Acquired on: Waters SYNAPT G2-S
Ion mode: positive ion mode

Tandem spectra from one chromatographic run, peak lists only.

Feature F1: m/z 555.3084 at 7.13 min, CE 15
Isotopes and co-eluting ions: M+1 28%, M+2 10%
108.0890=46 119.0866=41 125.0527=41 135.0784=57 145.0296=26 148.0249=26 156.0134=26 159.1630=27 163.0772=29 165.0026=37 178.0609=25 184.0771=58 185.9536=33 202.1169=29 203.1277=46 221.0294=25 222.1170=38 237.0867=26 244.8934=28 248.2359=25 254.1173=43 267.0345=26 294.1744=25 299.2122=25 324.0301=33 344.2525=30 352.7851=34 366.9654=25 369.1445=32 377.1444=25 403.4716=29 435.0689=32 452.2402=28 465.1349=34 478.1438=37 555.3004=100

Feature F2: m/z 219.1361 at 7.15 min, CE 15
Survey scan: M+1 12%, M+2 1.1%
54.0158=36 54.9960=100 60.9158=38 67.9442=36 67.9812=36 68.0310=39 69.9276=66 70.9032=32 70.9436=33 75.0090=33 78.9762=46 82.0012=84 84.0014=55 87.9340=33 90.0194=59 91.8962=34 92.1065=43 96.9937=35 99.0984=48 111.0718=50 113.1360=34 123.1492=66 128.1299=34 129.8851=78 130.1706=34 144.1564=39 148.0702=33 153.1658=46 159.9897=36 160.8891=58 163.0689=34 169.0705=41 172.2137=41 192.0414=35 198.7755=39 199.7677=44

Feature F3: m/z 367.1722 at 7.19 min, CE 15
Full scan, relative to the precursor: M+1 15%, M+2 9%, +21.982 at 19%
69.0721=50 79.9832=55 83.0764=90 93.0710=58 106.0297=49 109.0656=48 114.0303=63 116.0627=64 126.9148=51 132.0902=61 133.0539=50 134.9881=58 151.1108=65 155.0617=63 165.0009=71 187.1976=60 194.0271=49 203.7781=55 210.0275=69 215.0667=61 219.0563=53 219.0628=100 219.1327=59 229.0817=54 233.0837=60 234.0547=60 244.1649=49 254.1966=59 262.0905=59 262.1155=79 263.1270=49 272.0480=49 310.0380=56 323.1782=49 324.0604=69 340.1879=89

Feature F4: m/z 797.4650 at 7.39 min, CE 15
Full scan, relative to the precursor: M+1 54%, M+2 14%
101.0707=33 123.1184=70 145.0993=49 168.1199=100 198.0920=38 218.1505=63 245.0746=39 264.0547=34 292.1387=48 365.3210=40 375.1923=48 378.1336=39 386.1035=45 400.1634=58 411.1529=34 415.3357=35 423.3587=78 476.9100=44 532.9326=65 567.2494=45 577.2575=37 603.5465=59 611.4689=56 621.4051=41 639.7715=34 664.1487=42 680.0763=40 684.3188=55 711.3556=44 711.8337=38 719.8767=42 726.6971=53 769.8889=54 782.2909=40 789.0687=57 794.7579=72

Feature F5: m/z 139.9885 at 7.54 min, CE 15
100.9570=64 113.0390=41 114.0350=27 115.0543=100 124.9949=36 127.0550=25 128.0610=51

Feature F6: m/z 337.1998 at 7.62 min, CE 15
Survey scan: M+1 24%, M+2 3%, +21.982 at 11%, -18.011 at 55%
83.0526=40 95.0841=85 110.0637=58 117.9586=38 120.0813=48 121.1055=42 123.9753=54 124.9715=62 132.0777=58 135.1147=54 142.0705=44 157.1035=73 162.0551=37 169.9810=56 173.1211=50 178.0847=75 191.0845=37 201.1582=67 211.1007=38 222.9371=50 223.0785=58 224.1760=48 231.8624=90 236.8211=62 237.0533=37 239.1270=56 250.1277=42 256.0687=46 256.8174=46 262.8699=42 265.7746=38 281.1172=40 301.1934=38 307.1247=100 319.7308=62 323.1592=38

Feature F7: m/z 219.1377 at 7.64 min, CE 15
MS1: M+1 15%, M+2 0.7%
50.9812=47 54.0690=100 68.0558=39 68.9730=48 70.9219=57 70.9343=36 70.9491=49 71.0019=71 73.9857=37 76.8726=50 77.9556=36 83.8817=38 87.8729=66 88.8979=62 90.8874=35 91.0541=55 94.8893=47 95.0705=73 100.0866=53 100.8965=55 108.0912=84 109.9892=45 111.9395=96 114.8528=55 118.9795=48 122.0277=68 133.0645=98 139.9299=50 153.0141=68 157.1043=37 175.8511=49 199.1900=35 205.0907=36 206.9929=58 214.8003=44 219.1366=80

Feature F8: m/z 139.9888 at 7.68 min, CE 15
98.9637=100

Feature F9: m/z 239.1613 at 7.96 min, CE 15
72.9362=38 92.0503=31 95.0547=44 97.9361=31 119.0855=44 123.0940=40 125.0019=79 133.0683=100 138.8937=35 146.8233=29 156.8881=44 183.0777=69 183.1344=58 199.1155=67 200.0925=44 202.0693=42 213.1361=48 220.9836=81

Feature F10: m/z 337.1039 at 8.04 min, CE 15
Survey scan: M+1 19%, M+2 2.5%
54.9573=41 58.0141=29 65.0429=20 66.9289=37 72.9466=71 74.0365=22 81.9917=25 89.8753=23 101.9146=55 105.8835=20 106.1102=21 115.9127=31 116.9803=33 123.9455=19 126.9638=60 128.8547=27 134.1636=29 137.9690=26 152.8529=29 158.0425=23 178.1582=20 178.2095=32 187.0530=18 189.2067=20 197.0924=26 199.1463=18 224.1209=27 290.7952=40 295.2654=40 296.2888=63 296.2988=25 310.1248=43 311.8358=21 325.1672=24 327.7104=18 337.1063=100

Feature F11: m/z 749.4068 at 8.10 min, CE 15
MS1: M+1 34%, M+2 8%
74.0980=42 126.0543=34 138.0891=56 167.0350=69 168.0375=47 169.1300=52 201.0298=46 238.1275=61 254.0681=39 286.1740=87 290.0876=38 294.0127=43 298.1175=100 319.1533=75 321.2589=43 349.9375=36 357.1835=64 416.2210=34 465.3350=57 467.8607=34 481.3491=36 487.3421=61 509.1128=38 539.0596=38 552.7906=34 566.2885=39 579.0987=36 583.3337=39 583.9341=71 597.9153=74 606.3858=38 649.6418=41 658.2738=49 693.3450=64 706.9889=69 734.2556=34

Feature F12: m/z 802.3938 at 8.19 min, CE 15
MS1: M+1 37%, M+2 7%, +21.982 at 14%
78.0667=8 81.0728=11 106.1084=13 133.9454=6 140.0723=7 203.0164=20 220.0343=10 220.0397=8 263.0221=5 336.1511=5 337.2736=100 338.2701=9 338.2804=13 361.0352=47 361.0477=14 362.0391=6 460.2802=6 538.2789=8 538.2921=21 539.2889=9 539.3020=6 551.4327=6 556.2986=81 556.3148=14 557.3027=25 558.3137=8 558.8671=9 568.3013=8 586.3163=8 604.3199=6 748.3604=6 752.2953=5 766.3705=8 776.8425=5 791.4081=6 802.3842=47

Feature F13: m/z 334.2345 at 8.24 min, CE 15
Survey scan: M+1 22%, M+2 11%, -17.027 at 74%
91.0538=81 117.0607=90 124.0916=100 126.9343=34 131.0883=27 136.9895=34 149.0603=27 151.1214=31 152.9037=67 154.9286=35 159.0305=47 159.0803=44 162.9486=34 164.8565=27 165.9109=40 170.9970=47 180.8861=30 182.1061=33 185.1047=50 186.1356=37 187.0074=33 193.9667=31 197.0593=30 199.0780=39 202.9470=34 203.0034=61 230.0756=61 255.0654=73 256.0706=53 257.1080=30 260.1243=57 287.2024=71 293.9681=34 295.0932=33 308.0670=50 334.2365=90

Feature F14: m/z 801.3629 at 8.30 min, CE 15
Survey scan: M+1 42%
99.0054=17 131.9982=4 136.9287=5 141.1016=4 185.1299=5 193.0535=4 199.0205=8 203.0152=33 241.0270=4 241.0337=25 263.2375=5 264.2704=5 343.0704=5 361.0353=51 361.0417=26 361.3498=4 362.0396=8 379.0436=8 390.9823=4 406.9983=4 439.8075=10 476.8382=4 490.7133=6 492.5087=6 502.7426=6 551.6147=4 551.6917=4 568.2730=4 597.2162=4 638.0653=4 655.0075=6 683.9191=4 755.3027=5 757.2906=6 785.4478=5 801.3660=100

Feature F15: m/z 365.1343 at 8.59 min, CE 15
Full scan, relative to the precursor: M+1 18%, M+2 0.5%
78.0412=1 105.0339=1 125.9537=1 130.8971=2 147.0869=2 148.0042=1 154.0610=1 156.9792=3 158.9885=2 159.0043=2 177.9748=1 182.9712=1 183.9743=1 186.9212=1 225.2131=1 233.1322=1 235.0968=1 243.0983=5 255.0970=3 263.1539=2 272.2337=2 279.2935=2 280.3210=1 281.7955=2 286.1159=1 286.9497=2 291.1865=1 292.1631=1 302.2239=2 305.0828=1 307.2677=1 327.1838=1 327.1917=2 347.2573=2 348.2654=2 365.1363=100

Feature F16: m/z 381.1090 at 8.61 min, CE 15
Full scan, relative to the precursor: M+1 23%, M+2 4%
62.9562=34 74.9755=43 84.0070=45 89.9497=29 94.9852=29 99.0617=29 102.9912=28 104.1322=37 106.9960=55 121.9771=30 130.1555=42 132.8961=100 157.1481=40 168.9599=52 169.0717=35 169.8648=29 179.1245=32 199.8207=34 209.7534=52 212.8345=43 217.0457=29 233.0877=43 242.1425=31 247.1315=56 257.0909=40 275.2805=49 287.9417=34 311.2266=42 314.3227=69 316.1422=45 317.0733=38 321.1366=34 331.2645=34 353.0116=33 369.6712=46 379.4013=37

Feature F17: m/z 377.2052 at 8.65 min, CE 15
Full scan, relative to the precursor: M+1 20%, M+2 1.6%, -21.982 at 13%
64.0788=32 83.0117=26 91.0575=16 109.1019=18 128.9837=20 129.0719=45 139.0080=39 143.0213=37 148.0848=47 153.0924=30 165.0576=15 178.0690=17 192.8723=26 195.0086=21 208.0726=16 209.0826=61 215.9397=24 230.1285=17 230.9782=25 240.8500=24 241.9946=28 257.8492=25 265.1104=40 274.1645=28 275.1061=29 309.0174=16 316.2239=16 319.1932=46 335.1140=21 335.1310=100 336.1222=27 337.1253=26 338.2629=22 339.2716=33

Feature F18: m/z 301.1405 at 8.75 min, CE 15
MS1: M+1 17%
63.0846=38 63.9453=33 67.1001=37 70.8939=100 86.0887=36 87.9636=45 88.8647=29 90.9892=28 125.0738=29 133.0656=45 135.9116=30 136.0845=38 145.8768=42 150.1670=29 153.8789=45 154.8477=28 171.8024=33 180.7806=34 188.2054=29 197.1113=31 201.0256=49 202.0600=30 212.8411=33 214.8630=37 229.1637=45 232.9503=31 246.2151=34 247.7689=36 256.0260=28 260.2295=31 268.1645=49 288.1922=28 289.0536=34 292.7224=39 299.3723=36 301.1437=65

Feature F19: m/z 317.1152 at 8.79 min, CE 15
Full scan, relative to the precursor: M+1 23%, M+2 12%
102.0935=74 102.9957=40 124.0787=100 124.9867=52 150.9724=60 158.0979=67 158.8692=24 166.0848=33 177.8557=34 178.9465=52 183.9256=29 200.9281=38 203.0828=33 211.8677=52 218.9974=38 219.1729=41 220.2800=43 226.1312=53 247.1212=97 254.1059=43 279.1741=43 317.1159=26

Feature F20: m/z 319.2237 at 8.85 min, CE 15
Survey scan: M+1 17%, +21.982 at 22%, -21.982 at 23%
81.0460=31 155.8680=57 180.9694=71 192.9543=34 193.0105=37 193.0722=55 193.9551=69 194.1188=100 215.1425=55 219.0448=47 219.0531=41 230.0954=53 250.1227=53 302.9149=39 307.1246=35 319.2196=49

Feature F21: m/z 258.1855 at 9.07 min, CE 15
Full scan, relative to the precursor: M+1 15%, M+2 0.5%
62.9814=59 112.9615=76 115.0566=46 127.0154=41 128.0503=68 148.0880=46 154.9667=41 160.0966=73 160.9922=89 166.9768=59 169.0817=43 175.0849=100 199.0711=62 200.0258=41 201.1375=38 217.0997=73 219.1041=38 228.1404=78 230.1891=86

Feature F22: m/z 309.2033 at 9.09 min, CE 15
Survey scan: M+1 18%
50.9521=27 57.8943=37 58.0902=22 66.0958=17 71.8877=18 79.9620=21 84.0795=20 84.9903=23 85.9507=20 92.1019=18 97.8610=21 100.9978=19 101.9412=18 124.1451=45 126.9688=22 132.1053=19 136.8551=20 148.0314=37 155.0939=24 158.0979=17 168.0870=19 174.9883=21 175.8289=19 184.1469=19 209.1279=18 213.1624=21 215.1046=23 216.9548=18 217.0204=18 217.0728=42 221.1470=18 248.9524=17 266.2717=20 281.7539=18 300.6786=17 309.2026=100

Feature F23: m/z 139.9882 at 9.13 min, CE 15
98.0966=100 98.9643=86 100.9572=72 102.9529=94 123.0907=97 126.9565=90

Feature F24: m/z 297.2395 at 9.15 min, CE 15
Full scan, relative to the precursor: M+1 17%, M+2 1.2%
53.9079=10 61.0465=13 80.0630=11 84.0233=13 115.0870=13 115.8684=14 128.9825=13 134.8205=11 137.0405=10 142.1364=10 152.0692=20 155.8358=11 167.9326=14 175.9775=13 176.1617=11 181.1694=10 191.1374=14 195.8981=19 196.8532=17 208.2177=20 218.1555=11 230.0144=10 238.2770=17 240.0174=14 242.1529=11 245.0299=14 248.7767=11 257.7898=19 264.3245=17 265.1568=20 271.1620=11 280.1973=10 283.6928=13 284.1910=12 287.9716=17 297.2401=100

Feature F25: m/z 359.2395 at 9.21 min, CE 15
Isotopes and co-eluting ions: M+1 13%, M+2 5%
62.9847=16 93.0693=17 126.9835=17 135.9774=12 136.9885=25 140.9875=11 153.0680=41 153.9966=13 158.9753=16 162.1277=11 164.9976=6 165.0051=37 174.9923=20 187.0033=16 188.0083=16 215.0388=32 235.0298=13 243.0046=14 254.1594=15 264.2740=18 275.1267=23 280.9594=11 292.1393=11 301.0984=10 313.0603=18 314.3475=11 342.2935=17 359.2345=28 359.2414=100

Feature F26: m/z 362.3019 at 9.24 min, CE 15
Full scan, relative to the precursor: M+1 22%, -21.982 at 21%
63.9197=2 63.9599=2 68.8967=4 94.8722=2 95.0160=3 102.0089=4 108.8585=3 117.8483=3 131.0297=2 133.0311=3 134.9722=2 137.9346=3 166.9145=3 185.9125=2 192.0889=2 197.9807=2 208.0022=3 208.2185=5 221.2601=25 222.8685=2 230.8817=3 233.8903=2 267.1038=3 281.8349=3 283.7792=2 286.0398=2 292.8822=2 299.1742=3 313.8147=2 322.1853=2 323.0016=4 323.2053=3 336.2867=3 352.3443=3 356.2183=4 362.3034=100

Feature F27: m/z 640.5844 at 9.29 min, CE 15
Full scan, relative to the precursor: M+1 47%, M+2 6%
56.9605=2 57.0295=2 106.0250=3 106.0561=3 116.8639=2 124.9207=2 141.8617=2 152.0528=2 171.0128=2 178.1528=2 209.1090=3 210.2124=2 212.9154=2 214.0593=2 215.2553=2 223.2553=2 255.2303=11 256.2348=4 274.0197=2 283.2624=100 284.2661=26 297.9723=3 309.0517=2 311.2551=3 311.2921=12 312.2942=4 328.9376=2 352.2061=2 405.3939=3 518.4904=3 588.5256=2 640.5812=29

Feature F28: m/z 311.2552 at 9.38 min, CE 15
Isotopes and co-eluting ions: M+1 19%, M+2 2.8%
50.0453=9 50.9126=6 51.0537=6 57.9537=7 61.9501=8 67.0555=7 74.1056=9 80.8850=6 81.9827=7 83.0133=8 94.8865=5 107.9459=7 110.1059=5 111.9480=6 116.0960=5 120.8913=13 138.0363=8 140.0485=6 141.8701=8 145.8929=8 147.9617=8 153.1451=6 156.0946=5 159.0812=5 200.8291=6 229.9017=5 235.0803=9 241.2637=6 249.8360=5 253.1669=5 253.2194=5 261.7623=7 269.0142=7 279.0308=7 284.0419=7 311.2552=100

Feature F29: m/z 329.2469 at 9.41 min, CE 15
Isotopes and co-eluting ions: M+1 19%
91.0530=62 98.9819=36 98.9861=51 99.0093=69 121.1007=35 122.0713=53 128.0616=36 130.0865=69 136.0632=44 137.0633=100 157.0633=64 157.0840=98 173.1039=60 177.0195=35 181.0988=33 190.0460=33 194.0616=31 199.1257=36 207.0627=35 210.9323=40 213.0996=49 217.0480=42 230.1933=25 240.2714=53 243.1479=45 244.0845=27 245.1321=93 252.0454=35 261.0869=76 271.1270=84 273.1180=47 285.1322=45 288.2443=60 305.1439=31 312.1004=25 314.1211=31

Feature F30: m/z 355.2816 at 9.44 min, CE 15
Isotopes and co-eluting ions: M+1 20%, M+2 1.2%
50.9812=4 56.9993=3 60.0301=4 68.8999=4 73.9814=5 79.0644=5 85.0463=4 92.9772=7 103.0751=5 109.1018=5 116.1333=3 127.1673=5 131.0397=5 131.9346=3 142.9422=4 156.0704=3 162.9794=3 165.9054=5 177.0565=5 207.2005=4 216.0363=4 224.7732=4 231.1710=5 232.7613=7 255.8762=4 266.0596=3 273.7599=4 275.1848=6 297.2446=4 302.8260=3 307.7048=3 307.9080=4 317.2417=4 319.7118=4 350.1331=4 355.2810=100
